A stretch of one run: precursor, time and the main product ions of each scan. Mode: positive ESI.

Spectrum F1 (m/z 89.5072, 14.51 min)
-----
87.004[100]
89.510[18]
88.004[5]
-----

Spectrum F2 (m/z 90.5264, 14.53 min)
-----
87.005[100]
88.005[37]
78.000[24]
88.024[21]
-----

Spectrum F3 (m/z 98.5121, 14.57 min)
-----
87.004[100]
82.017[51]
90.008[41]
-----

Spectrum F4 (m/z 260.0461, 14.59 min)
-----
98.976[100]
195.017[59]
177.007[43]
157.973[36]
218.034[35]
218.004[33]
140.002[31]
158.997[31]
219.015[25]
175.984[24]
237.032[19]
169.980[19]
158.014[15]
184.959[15]
178.011[12]
198.981[11]
228.938[11]
200.037[11]
167.945[10]
170.976[10]
199.005[10]
111.983[10]
-----

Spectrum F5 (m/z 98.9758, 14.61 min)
-----
98.976[100]
96.008[17]
87.004[17]
89.947[3]
-----

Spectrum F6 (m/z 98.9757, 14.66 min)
-----
98.976[100]
96.011[16]
82.996[10]
87.003[9]
92.952[7]
-----

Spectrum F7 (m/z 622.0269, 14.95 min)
-----
622.030[100]
245.942[16]
413.983[14]
289.943[13]
293.686[13]
438.960[12]
500.421[12]
360.932[11]
350.963[10]
319.198[10]
366.951[9]
338.324[9]
307.927[8]
457.992[8]
472.860[8]
541.029[8]
426.891[8]
539.986[8]
186.953[7]
269.936[7]
408.758[7]
476.722[7]
-----

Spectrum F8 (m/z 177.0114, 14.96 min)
-----
98.976[100]
142.954[28]
156.977[21]
132.957[20]
133.960[18]
116.981[17]
128.988[15]
150.968[14]
91.055[13]
157.974[13]
128.940[13]
135.005[12]
153.010[11]
121.951[11]
121.021[10]
155.018[10]
133.929[8]
100.943[8]
105.071[8]
155.970[8]
154.942[7]
156.957[7]
-----

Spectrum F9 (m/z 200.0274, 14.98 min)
-----
98.976[100]
116.986[25]
157.974[19]
174.984[16]
175.987[16]
177.005[12]
156.979[10]
177.981[10]
155.976[10]
118.943[9]
159.000[8]
112.988[6]
134.997[6]
177.959[5]
173.984[5]
126.968[4]
132.960[4]
100.945[4]
176.029[4]
158.969[4]
146.964[3]
141.991[3]
-----

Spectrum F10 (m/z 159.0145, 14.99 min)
-----
98.975[100]
116.986[23]
126.970[13]
150.972[8]
100.943[8]
112.988[7]
134.958[7]
128.966[6]
97.964[6]
135.002[6]
112.027[5]
113.960[5]
133.965[5]
76.930[5]
99.956[4]
108.961[4]
116.969[4]
143.951[4]
136.994[4]
140.987[4]
111.977[4]
128.987[4]
-----

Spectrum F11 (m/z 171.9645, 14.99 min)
-----
155.973[100]
132.957[56]
150.968[47]
111.980[36]
90.949[34]
149.962[34]
142.954[30]
148.977[29]
128.984[16]
167.972[12]
128.061[11]
149.005[10]
156.963[10]
101.993[10]
124.005[10]
124.037[10]
87.004[9]
118.912[9]
130.959[9]
100.934[8]
116.975[8]
138.015[8]
-----

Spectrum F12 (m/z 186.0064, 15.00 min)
-----
98.975[100]
84.960[51]
163.020[39]
116.987[33]
145.007[32]
119.016[27]
164.030[24]
114.961[13]
128.978[12]
173.013[12]
84.943[12]
126.965[11]
129.924[11]
118.925[10]
153.090[10]
128.065[10]
144.990[9]
178.985[9]
97.971[9]
138.004[9]
83.938[9]
113.961[9]
-----

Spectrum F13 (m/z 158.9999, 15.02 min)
-----
98.976[100]
116.981[18]
132.957[14]
133.961[12]
97.969[11]
99.982[10]
126.962[7]
118.966[5]
151.972[5]
144.952[4]
118.996[4]
134.956[4]
115.978[4]
154.964[3]
123.086[3]
100.980[3]
155.979[3]
91.053[3]
75.935[3]
143.954[3]
142.948[3]
152.972[3]
-----

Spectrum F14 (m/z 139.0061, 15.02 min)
-----
98.976[100]
116.989[37]
78.986[24]
139.006[22]
120.992[14]
126.971[9]
84.941[9]
125.965[9]
121.067[7]
83.930[7]
87.905[6]
96.994[6]
117.124[5]
81.959[4]
76.895[4]
-----

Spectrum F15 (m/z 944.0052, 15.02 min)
-----
943.993[100]
453.278[12]
831.182[11]
911.605[10]
742.421[9]
795.840[9]
752.952[7]
773.561[7]
589.239[7]
667.975[7]
608.681[6]
845.974[6]
294.864[6]
765.863[6]
835.667[6]
829.694[5]
492.892[4]
866.658[4]
-----

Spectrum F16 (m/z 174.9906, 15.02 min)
-----
132.959[100]
155.975[78]
150.969[29]
98.976[29]
111.986[28]
142.953[26]
116.987[23]
100.943[23]
129.995[22]
90.949[21]
91.053[17]
149.963[15]
165.006[13]
173.079[13]
131.950[13]
113.958[10]
156.980[10]
91.951[9]
125.972[8]
128.952[8]
100.985[8]
122.913[7]
-----

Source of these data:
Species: Mus musculus
MS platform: maXis
Health: autism spectrum disorder model
Title: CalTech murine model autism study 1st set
